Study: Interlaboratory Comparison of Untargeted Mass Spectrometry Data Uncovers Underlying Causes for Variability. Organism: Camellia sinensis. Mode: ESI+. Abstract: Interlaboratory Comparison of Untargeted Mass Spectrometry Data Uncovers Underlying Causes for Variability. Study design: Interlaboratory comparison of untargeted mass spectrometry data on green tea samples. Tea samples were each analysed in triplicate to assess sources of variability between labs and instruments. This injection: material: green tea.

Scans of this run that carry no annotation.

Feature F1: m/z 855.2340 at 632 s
ms2:
  - [357.072, 70]
  - [853.557, 100]

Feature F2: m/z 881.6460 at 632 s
ms2:
  - [881.530, 1]
  - [881.617, 100]
  - [881.705, 3]

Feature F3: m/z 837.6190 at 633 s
ms2:
  - [837.508, 1]
  - [837.591, 100]
  - [837.679, 2]

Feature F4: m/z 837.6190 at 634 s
ms2:
  - [837.500, 1]
  - [837.590, 100]
  - [837.679, 2]

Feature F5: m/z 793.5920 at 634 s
ms2:
  - [184.074, 76]
  - [778.535, 100]

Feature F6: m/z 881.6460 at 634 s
ms2:
  - [867.451, 100]

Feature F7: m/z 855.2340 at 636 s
ms2:
  - [853.575, 100]

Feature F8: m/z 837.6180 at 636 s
ms2:
  - [355.071, 100]

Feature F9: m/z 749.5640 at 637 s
ms2:
  - [749.456, 1]
  - [749.538, 100]
  - [749.622, 3]

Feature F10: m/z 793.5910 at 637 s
ms2:
  - [184.075, 76]
  - [778.536, 100]
  - [779.540, 30]

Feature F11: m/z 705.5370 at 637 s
ms2:
  - [705.436, 1]
  - [705.512, 100]
  - [705.590, 3]

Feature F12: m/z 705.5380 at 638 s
ms2:
  - [705.438, 1]
  - [705.512, 100]
  - [705.593, 3]

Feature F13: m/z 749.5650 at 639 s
ms2:
  - [748.576, 1]
  - [749.462, 1]
  - [749.538, 100]
  - [749.617, 2]

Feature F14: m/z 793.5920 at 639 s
ms2:
  - [184.074, 70]
  - [778.536, 100]
  - [779.539, 28]

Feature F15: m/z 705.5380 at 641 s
ms2:
  - [663.451, 100]

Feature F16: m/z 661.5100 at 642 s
ms2:
  - [551.326, 77]
  - [575.263, 35]
  - [607.389, 100]

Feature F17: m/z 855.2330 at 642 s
ms2:
  - [309.280, 100]
  - [357.073, 47]
  - [371.098, 39]
  - [373.101, 83]
  - [628.462, 53]
  - [771.496, 40]
  - [853.566, 80]

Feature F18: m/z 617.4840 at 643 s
ms2:
  - [616.140, 1]
  - [617.137, 4]
  - [617.387, 1]
  - [617.460, 100]
  - [617.532, 3]

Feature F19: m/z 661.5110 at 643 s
ms2:
  - [495.262, 15]
  - [547.273, 33]
  - [548.276, 12]
  - [551.329, 62]
  - [552.330, 22]
  - [575.266, 93]
  - [576.267, 36]
  - [607.390, 100]
  - [608.393, 29]

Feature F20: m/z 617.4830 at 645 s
ms2:
  - [133.087, 78]
  - [577.404, 100]

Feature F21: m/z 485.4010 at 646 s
ms2:
  - [484.308, 1]
  - [484.464, 1]
  - [485.252, 1]
  - [485.321, 5]
  - [485.381, 100]
  - [485.449, 2]

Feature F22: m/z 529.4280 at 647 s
ms2:
  - [142.950, 35]
  - [371.163, 100]
  - [489.420, 53]
  - [491.414, 42]

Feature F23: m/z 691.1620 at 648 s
ms2:
  - [545.456, 32]
  - [689.503, 88]
  - [689.537, 100]

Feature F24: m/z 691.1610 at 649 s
ms2:
  - [689.521, 100]

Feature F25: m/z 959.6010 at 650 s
ms2:
  - [959.475, 1]
  - [959.568, 100]
  - [959.664, 3]
  - [959.744, 1]

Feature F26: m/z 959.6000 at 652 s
ms2:
  - [681.343, 100]

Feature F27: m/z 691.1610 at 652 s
ms2:
  - [537.274, 19]
  - [689.518, 100]

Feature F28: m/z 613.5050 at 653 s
ms2:
  - [259.206, 35]
  - [261.219, 39]
  - [335.258, 97]
  - [336.261, 22]
  - [337.272, 31]
  - [355.070, 27]
  - [356.070, 51]
  - [357.068, 98]
  - [358.070, 67]
  - [359.066, 30]
  - [448.233, 34]
  - [521.433, 25]
  - [595.470, 100]
  - [596.478, 37]

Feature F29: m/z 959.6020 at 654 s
ms2:
  - [958.614, 1]
  - [958.752, 1]
  - [959.569, 100]
  - [959.675, 2]
  - [959.744, 2]

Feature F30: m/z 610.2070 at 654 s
ms2:
  - [221.085, 22]
  - [222.086, 5]
  - [281.050, 19]
  - [282.051, 4]
  - [355.070, 100]
  - [356.070, 34]
  - [357.068, 22]
  - [371.099, 4]
  - [415.037, 7]

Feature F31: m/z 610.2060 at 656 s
ms2:
  - [221.084, 21]
  - [222.085, 4]
  - [281.051, 17]
  - [282.052, 5]
  - [355.070, 100]
  - [356.071, 32]
  - [357.068, 21]
  - [371.100, 4]
  - [400.985, 5]
  - [415.036, 6]

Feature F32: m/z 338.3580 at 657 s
ms2:
  - [256.264, 100]
  - [257.267, 18]

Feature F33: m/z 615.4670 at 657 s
ms2:
  - [133.089, 68]
  - [259.210, 77]
  - [283.260, 100]
  - [291.229, 39]
  - [333.243, 38]
  - [341.306, 39]
  - [357.067, 39]
  - [358.069, 80]
  - [359.065, 47]
  - [360.067, 42]
  - [448.238, 43]
  - [573.456, 28]
  - [575.443, 41]
  - [597.476, 25]

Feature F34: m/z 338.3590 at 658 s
ms2:
  - [256.264, 100]
  - [257.267, 18]

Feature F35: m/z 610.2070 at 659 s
ms2:
  - [221.085, 22]
  - [222.086, 5]
  - [266.999, 4]
  - [281.051, 17]
  - [282.051, 5]
  - [355.070, 100]
  - [356.071, 39]
  - [357.068, 24]
  - [358.069, 5]
  - [400.985, 4]
  - [415.037, 7]

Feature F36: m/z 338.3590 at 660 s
ms2:
  - [256.264, 100]
  - [257.267, 17]
  - [298.310, 5]

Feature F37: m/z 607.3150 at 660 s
ms2:
  - [221.084, 21]
  - [281.051, 17]
  - [355.070, 100]
  - [356.071, 21]
  - [371.102, 4]
  - [400.986, 5]
  - [415.037, 7]
  - [547.270, 22]
  - [548.272, 9]

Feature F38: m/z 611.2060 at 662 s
ms2:
  - [147.067, 4]
  - [221.085, 26]
  - [222.087, 8]
  - [223.082, 5]
  - [281.052, 18]
  - [282.053, 7]
  - [283.051, 4]
  - [355.071, 100]
  - [356.072, 49]
  - [357.069, 34]
  - [358.069, 7]
  - [371.102, 4]
  - [415.039, 6]
  - [416.039, 4]

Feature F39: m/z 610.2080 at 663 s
ms2:
  - [221.085, 23]
  - [222.086, 5]
  - [281.052, 17]
  - [282.051, 5]
  - [355.070, 100]
  - [356.071, 35]
  - [357.068, 21]
  - [371.101, 4]
  - [415.036, 7]

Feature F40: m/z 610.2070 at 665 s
ms2:
  - [221.085, 23]
  - [222.085, 5]
  - [281.051, 19]
  - [282.053, 4]
  - [355.070, 100]
  - [356.071, 35]
  - [357.069, 21]
  - [358.069, 4]
  - [415.035, 8]

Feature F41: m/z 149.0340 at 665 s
ms2:
  - [67.028, 100]
  - [88.005, 34]
  - [91.032, 23]
  - [91.051, 44]
  - [93.069, 35]
  - [105.956, 51]
  - [106.960, 34]
  - [107.049, 24]
  - [107.085, 24]
  - [109.096, 36]
  - [115.966, 30]
  - [117.059, 45]
  - [122.030, 86]
  - [123.080, 27]

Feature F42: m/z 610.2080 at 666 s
ms2:
  - [221.085, 22]
  - [222.085, 5]
  - [281.051, 18]
  - [282.051, 5]
  - [355.070, 100]
  - [356.071, 35]
  - [357.068, 22]
  - [358.069, 5]
  - [371.102, 4]
  - [415.037, 6]

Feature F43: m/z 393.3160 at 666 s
ms2:
  - [83.087, 27]
  - [149.024, 100]
  - [149.133, 9]
  - [150.028, 71]
  - [151.029, 14]
  - [167.037, 26]
  - [168.038, 21]
  - [199.965, 19]
  - [255.210, 18]
  - [281.173, 13]
  - [297.260, 10]
  - [354.373, 62]
  - [355.067, 14]
  - [355.374, 14]

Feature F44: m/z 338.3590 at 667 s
ms2:
  - [83.086, 44]
  - [95.086, 29]
  - [97.102, 48]
  - [109.102, 21]
  - [111.117, 35]
  - [114.092, 25]
  - [135.118, 35]
  - [149.133, 27]
  - [163.149, 23]
  - [256.264, 82]
  - [303.305, 81]
  - [304.309, 22]
  - [321.316, 100]
  - [322.318, 24]

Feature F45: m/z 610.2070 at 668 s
ms2:
  - [221.085, 21]
  - [222.085, 5]
  - [281.052, 18]
  - [282.052, 5]
  - [355.070, 100]
  - [356.071, 35]
  - [357.069, 21]
  - [358.068, 5]
  - [415.037, 7]

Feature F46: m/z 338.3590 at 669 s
ms2:
  - [83.086, 40]
  - [95.087, 25]
  - [97.102, 47]
  - [109.102, 24]
  - [111.118, 33]
  - [114.092, 24]
  - [121.102, 22]
  - [135.118, 29]
  - [149.133, 29]
  - [256.264, 21]
  - [303.305, 82]
  - [304.308, 21]
  - [321.316, 100]
  - [322.319, 27]

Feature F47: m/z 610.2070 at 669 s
ms2:
  - [221.085, 23]
  - [222.086, 5]
  - [281.052, 18]
  - [282.053, 5]
  - [355.071, 100]
  - [356.071, 34]
  - [357.069, 22]
  - [358.069, 4]
  - [371.102, 4]
  - [400.984, 4]
  - [415.037, 8]
  - [489.057, 4]

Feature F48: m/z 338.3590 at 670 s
ms2:
  - [83.086, 39]
  - [95.086, 27]
  - [97.102, 48]
  - [109.102, 24]
  - [111.118, 33]
  - [114.092, 24]
  - [121.102, 22]
  - [128.108, 22]
  - [135.118, 33]
  - [149.134, 27]
  - [303.305, 83]
  - [304.308, 21]
  - [321.316, 100]
  - [322.318, 28]

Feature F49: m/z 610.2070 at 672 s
ms2:
  - [221.085, 24]
  - [222.086, 6]
  - [281.051, 17]
  - [282.051, 5]
  - [355.071, 100]
  - [356.071, 35]
  - [357.069, 22]
  - [358.070, 5]
  - [400.983, 4]
  - [415.036, 7]

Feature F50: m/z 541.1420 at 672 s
ms2:
  - [541.121, 100]
  - [541.187, 3]
  - [541.369, 1]
  - [541.436, 1]

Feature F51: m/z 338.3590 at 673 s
ms2:
  - [83.086, 38]
  - [95.086, 28]
  - [97.101, 39]
  - [109.102, 24]
  - [111.118, 32]
  - [114.092, 25]
  - [128.107, 21]
  - [135.118, 32]
  - [149.133, 25]
  - [256.263, 24]
  - [303.305, 80]
  - [304.308, 20]
  - [321.315, 100]
  - [322.318, 27]

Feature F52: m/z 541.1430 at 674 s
ms2:
  - [541.061, 1]
  - [541.121, 100]
  - [541.190, 3]
  - [541.447, 1]

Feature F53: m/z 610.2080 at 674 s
ms2:
  - [221.085, 23]
  - [222.086, 6]
  - [281.051, 18]
  - [282.052, 5]
  - [355.071, 100]
  - [356.071, 36]
  - [357.068, 22]
  - [358.070, 5]
  - [371.101, 4]
  - [415.037, 7]

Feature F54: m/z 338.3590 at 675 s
ms2:
  - [83.086, 44]
  - [95.086, 27]
  - [97.102, 54]
  - [111.118, 34]
  - [114.092, 23]
  - [121.102, 22]
  - [128.108, 21]
  - [135.118, 38]
  - [149.133, 31]
  - [256.264, 46]
  - [303.304, 81]
  - [304.309, 22]
  - [321.316, 100]
  - [322.319, 22]

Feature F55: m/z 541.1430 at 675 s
ms2:
  - [541.057, 1]
  - [541.121, 100]
  - [541.190, 3]
  - [541.436, 1]

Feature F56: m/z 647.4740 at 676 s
ms2:
  - [646.495, 2]
  - [647.450, 100]
  - [647.525, 4]

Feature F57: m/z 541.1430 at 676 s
ms2:
  - [541.121, 100]
  - [541.191, 3]
  - [541.445, 1]

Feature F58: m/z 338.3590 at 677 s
ms2:
  - [83.086, 36]
  - [95.086, 24]
  - [97.102, 50]
  - [109.102, 25]
  - [111.118, 31]
  - [114.092, 22]
  - [135.118, 30]
  - [149.133, 29]
  - [163.149, 21]
  - [256.264, 50]
  - [303.305, 82]
  - [304.309, 22]
  - [321.315, 100]
  - [322.319, 27]

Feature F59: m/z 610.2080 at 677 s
ms2:
  - [221.085, 25]
  - [222.086, 5]
  - [281.052, 17]
  - [282.052, 5]
  - [355.071, 100]
  - [356.071, 38]
  - [357.069, 23]
  - [358.069, 4]
  - [371.102, 4]
  - [400.983, 4]
  - [415.037, 7]

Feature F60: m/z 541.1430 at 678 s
ms2:
  - [541.121, 100]
  - [541.191, 3]
  - [541.443, 1]
